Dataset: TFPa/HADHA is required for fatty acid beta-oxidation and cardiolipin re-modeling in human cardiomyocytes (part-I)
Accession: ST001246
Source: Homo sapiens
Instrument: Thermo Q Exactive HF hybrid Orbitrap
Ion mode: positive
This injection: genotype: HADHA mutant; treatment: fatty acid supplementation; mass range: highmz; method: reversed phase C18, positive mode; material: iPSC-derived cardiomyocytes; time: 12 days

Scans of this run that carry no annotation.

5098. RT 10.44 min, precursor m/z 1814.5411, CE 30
strong (>30%): 905.757 906.760 931.771 932.775
medium (5-30%): 81.070 95.086 304.186 304.230 623.498 649.521

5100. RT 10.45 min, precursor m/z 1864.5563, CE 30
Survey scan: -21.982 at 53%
strong (>30%): 304.215 905.760 906.755 955.770 956.777 981.788 982.788
medium (5-30%): 931.764 932.772 1008.791

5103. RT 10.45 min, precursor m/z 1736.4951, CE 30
strong (>30%): 879.743 880.743 905.754 906.762
medium (5-30%): 304.194 601.518 623.497 853.727 854.728 932.762

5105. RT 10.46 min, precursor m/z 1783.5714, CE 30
strong (>30%): 81.070 95.086 304.210 577.519 601.522 602.520 603.534 627.531
medium (5-30%): 109.102 628.533

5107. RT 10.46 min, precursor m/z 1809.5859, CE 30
strong (>30%): 95.085 304.201 603.530 604.538 627.531 628.538
medium (5-30%): 97.101 135.117 601.520 710.683

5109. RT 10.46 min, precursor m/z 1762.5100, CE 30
strong (>30%): 879.741 880.744 905.758 906.760
medium (5-30%): 81.070 95.086 304.189 623.500 931.780 932.776

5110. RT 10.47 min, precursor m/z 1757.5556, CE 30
strong (>30%): 95.086 304.218 577.518 601.517 602.518 603.531 627.535 1484.485 1719.328
medium (5-30%): 710.742

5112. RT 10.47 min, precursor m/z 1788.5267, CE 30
strong (>30%): 905.756 906.760 931.772 932.775
medium (5-30%): 623.507 649.512 879.739 880.745
weak (<5%): 95.086 599.499

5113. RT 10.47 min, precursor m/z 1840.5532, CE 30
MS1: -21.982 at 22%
strong (>30%): 931.772
medium (5-30%): 649.514 905.748 956.768 957.776 982.790
weak (<5%): 103.526 603.530 627.536

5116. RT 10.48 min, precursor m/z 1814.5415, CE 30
strong (>30%): 905.756 906.760 931.773 932.777
medium (5-30%): 81.070 95.086 304.222
weak (<5%): 623.505 649.518 650.518

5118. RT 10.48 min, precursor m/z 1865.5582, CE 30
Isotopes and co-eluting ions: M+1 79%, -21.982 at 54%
strong (>30%): 304.218 981.792 982.790
medium (5-30%): 81.070 905.768 906.756 932.775 955.776 956.767 1791.182

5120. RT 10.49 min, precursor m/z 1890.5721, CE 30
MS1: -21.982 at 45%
strong (>30%): 304.210 931.766 932.764 981.788 982.793 1008.807
medium (5-30%): 261.347 905.749 963.816 1007.786
